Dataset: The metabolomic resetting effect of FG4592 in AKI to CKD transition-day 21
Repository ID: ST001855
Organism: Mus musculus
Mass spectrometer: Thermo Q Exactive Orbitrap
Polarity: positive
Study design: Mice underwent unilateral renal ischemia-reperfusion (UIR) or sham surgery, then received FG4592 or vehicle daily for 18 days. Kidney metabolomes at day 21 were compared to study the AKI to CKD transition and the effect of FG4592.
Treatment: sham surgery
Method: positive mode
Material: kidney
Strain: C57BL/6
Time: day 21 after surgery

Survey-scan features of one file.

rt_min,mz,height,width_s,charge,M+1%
13.36,329.0,1.4e6,6,-,-
13.36,327.0,1.4e6,5,-,-
13.36,183.0,1.4e6,15,-,-
13.36,207.0,1.3e6,44,-,-
13.36,130.5,1.3e6,33,-,-
13.36,113.0,1.1e6,44,-,-
13.36,193.1,8.3e5,23,-,-
13.36,358.3,7.8e5,6,-,-
13.36,209.0,5.2e5,47,-,-
13.36,274.3,5.1e5,17,-,-
13.36,108.0,5.0e5,36,-,-
13.36,803.6,3.4e5,24,1,52
13.36,295.2,3.3e5,21,-,-
13.36,153.1,3.2e5,15,-,-
13.36,354.9,2.9e5,42,-,-
13.36,161.0,2.5e5,54,-,-
13.36,604.4,2.5e5,7,-,-
13.39,171.1,1.7e6,24,-,-
13.39,472.3,1.7e6,5,-,-
13.39,111.5,1.5e6,52,-,-
13.39,676.4,1.4e6,9,1,40
13.39,361.3,1.1e6,15,-,-
13.39,317.2,1.0e6,14,-,-
13.39,187.0,7.9e5,41,-,-
13.39,179.0,6.3e5,40,-,-
13.39,146.1,4.6e5,11,-,-
13.39,339.3,2.7e5,27,-,-
13.39,217.2,2.5e5,16,-,-
13.39,122.1,2.4e5,14,-,-
13.42,335.2,1.5e6,15,-,-
13.42,621.3,8.9e5,11,1,32
13.42,88.1,7.3e5,10,-,-
13.42,779.5,6.9e5,15,-,-
13.42,91.5,4.6e5,45,-,-
13.42,372.3,3.6e5,8,-,-
13.42,602.3,3.2e5,7,-,-
13.42,466.3,3.1e5,9,-,-
13.42,98.1,2.9e5,61,-,-
13.42,216.0,2.8e5,17,-,-
13.42,271.2,2.8e5,9,-,-
13.42,154.0,2.5e5,54,-,-
13.44,396.3,4.7e6,6,1,23
13.44,448.3,3.9e6,6,1,42
13.44,358.3,2.7e6,9,1,28
13.44,183.0,1.1e6,10,-,-
13.44,544.3,1.1e6,9,1,30
13.44,179.1,1.0e6,9,-,-
13.44,314.2,9.8e5,9,-,-
13.44,150.1,5.6e5,36,-,-
13.44,126.1,5.1e5,50,-,-
13.44,345.2,3.1e5,15,-,-
13.44,168.1,2.6e5,47,-,-
13.46,286.3,2.8e6,6,-,-
13.46,179.1,1.3e6,6,-,-
13.46,467.2,1.1e6,12,1,36
13.46,290.3,4.8e5,13,-,-
13.46,414.3,4.7e5,12,-,-
13.46,346.3,4.1e5,7,-,-
13.46,654.6,3.8e5,12,-,-
13.46,454.8,3.3e5,6,-,-
13.46,798.6,2.8e5,29,-,-
13.49,423.3,4.7e6,7,1,31
13.49,441.3,3.0e6,6,1,28
13.49,234.1,1.5e6,16,-,-
13.49,388.2,1.3e6,9,-,-
13.49,405.3,9.2e5,6,-,-
13.49,680.6,8.4e5,15,1,51
13.49,344.3,6.2e5,13,-,-
13.49,253.2,6.1e5,9,-,-
13.49,254.6,5.1e5,16,-,-
13.49,114.1,5.1e5,69,-,-
13.49,209.2,4.2e5,17,-,-
13.49,229.0,3.6e5,9,-,-
13.49,234.6,3.2e5,6,-,-
13.49,704.4,3.1e5,6,-,-
13.51,256.6,2.7e6,9,1,19
13.51,132.1,2.3e6,6,-,-
13.51,256.1,1.9e6,9,-,-
13.51,235.1,1.7e6,15,-,-
13.51,340.3,1.7e6,10,-,-
13.51,296.2,1.6e6,54,-,-
13.51,379.8,1.5e6,9,1,34
13.51,104.1,1.2e6,21,-,-
13.51,359.2,1.2e6,15,-,-
13.51,188.0,9.8e5,18,-,-
13.51,362.2,8.6e5,24,-,-
13.51,297.2,8.4e5,12,-,-
13.51,140.1,8.3e5,18,-,-
13.51,240.2,7.4e5,9,-,-
13.51,252.1,7.4e5,9,-,-
13.51,358.7,7.3e5,6,-,-
13.51,231.0,7.2e5,15,-,-
13.51,236.1,7.0e5,15,-,-
13.51,353.3,6.7e5,10,-,-
13.51,378.8,6.6e5,12,-,-
13.51,257.1,6.0e5,10,-,-
13.51,360.2,5.7e5,10,-,-
13.51,380.3,5.5e5,12,-,-
13.51,359.7,5.3e5,9,-,-
13.51,333.3,4.5e5,9,-,-
13.51,345.5,3.8e5,13,-,-
13.51,192.0,3.8e5,7,-,-
13.51,546.3,3.1e5,13,-,-
13.51,734.6,2.7e5,15,-,-
13.51,360.7,2.7e5,6,-,-
13.51,233.0,2.6e5,15,-,-
13.51,277.1,2.4e5,49,-,-
13.51,142.1,2.4e5,52,-,-
13.54,328.4,9.9e5,7,-,-
13.54,328.3,6.6e5,4,-,-
13.54,572.4,4.9e5,7,-,-
13.54,221.2,4.6e5,36,-,-
13.54,160.1,3.5e5,9,-,-
13.54,139.1,2.7e5,42,-,-
13.56,119.1,3.5e6,4,-,-
13.56,281.1,2.4e6,4,-,-
13.56,488.4,2.4e6,18,1,30
13.56,135.1,1.9e6,4,-,-
13.56,395.4,1.2e6,41,1,26
13.56,299.1,1.2e6,4,-,-
13.56,111.1,1.1e6,10,-,-
13.56,350.1,8.1e5,13,-,-
13.56,711.4,7.5e5,10,-,-
13.56,129.1,7.3e5,18,-,-
13.56,237.1,7.3e5,15,-,-
13.56,360.3,5.8e5,15,-,-
13.56,146.1,4.5e5,21,-,-
13.56,107.1,4.5e5,42,-,-
13.56,293.2,4.4e5,49,-,-
13.56,576.5,4.0e5,36,-,-
13.56,159.1,4.0e5,6,-,-
13.56,186.1,3.9e5,27,-,-
13.56,280.3,3.7e5,16,-,-
13.56,147.1,3.5e5,9,-,-
13.56,746.6,2.7e5,30,-,-
13.56,485.2,2.7e5,19,-,-
13.59,239.2,4.2e6,16,-,-
13.59,265.3,2.5e6,9,1,18
13.59,784.6,2.3e6,15,1,50
13.59,101.1,2.1e6,87,-,-
13.59,989.4,1.9e6,12,1,53
13.59,144.1,1.7e6,81,-,-
13.59,298.3,1.5e6,18,-,-
13.59,582.4,1.4e6,9,1,32
13.59,329.2,1.3e6,9,-,-
13.59,309.1,1.3e6,13,1,15
13.59,273.1,1.2e6,13,-,-
13.59,407.3,8.8e5,12,1,27
13.59,247.2,8.3e5,7,-,-
13.59,391.3,7.8e5,47,-,-
13.59,323.3,6.2e5,10,-,-
13.59,165.1,6.2e5,4,-,-
13.59,188.1,5.9e5,13,-,-
13.59,141.1,5.4e5,9,-,-
13.59,374.2,5.1e5,12,-,-
13.59,502.2,4.9e5,21,-,-
13.59,520.3,4.5e5,12,-,-
13.59,255.2,4.3e5,35,-,-
13.59,696.5,3.9e5,31,-,-
13.59,617.2,3.8e5,10,-,-
13.59,91.9,3.7e5,10,-,-
13.59,697.5,3.6e5,54,-,-
13.59,390.3,3.5e5,9,-,-
13.59,137.1,3.4e5,26,-,-
13.59,90.1,3.3e5,54,-,-
13.59,655.4,3.1e5,18,-,-
13.59,909.5,3.0e5,10,-,-
13.59,335.3,2.9e5,33,-,-
13.59,275.2,2.9e5,54,-,-
13.59,244.3,2.9e5,10,-,-
13.59,152.1,2.7e5,43,-,-
13.59,125.1,2.5e5,36,-,-
13.59,169.1,2.4e5,35,-,-
13.59,163.1,2.4e5,15,-,-
13.61,256.3,2.9e6,6,1,16
13.61,111.0,2.4e6,7,1,9
13.61,256.2,1.6e6,7,1,28
13.61,256.6,1.5e6,10,-,-
13.61,255.1,1.5e6,12,-,-
13.61,366.3,1.2e6,4,-,-
13.61,323.1,1.0e6,15,-,-
13.61,287.1,6.9e5,12,-,-
13.61,298.3,6.6e5,19,-,-
13.61,312.3,6.5e5,9,-,-
13.61,297.2,5.9e5,9,-,-
13.61,450.3,5.8e5,8,-,-
13.61,510.4,4.5e5,11,-,-
13.61,392.8,3.8e5,12,-,-
13.61,170.1,3.4e5,12,-,-
13.61,593.3,3.3e5,15,-,-
13.61,252.1,3.1e5,8,-,-
13.61,85.0,2.9e5,15,-,-
13.61,227.2,2.8e5,15,-,-
13.64,480.3,2.7e6,10,1,27
13.64,182.0,1.3e6,7,-,-
13.64,680.6,1.2e6,23,1,50
13.64,256.1,9.2e5,9,-,-
13.64,119.1,7.3e5,8,-,-
13.64,507.2,5.3e5,18,-,-
13.64,150.1,4.7e5,6,-,-
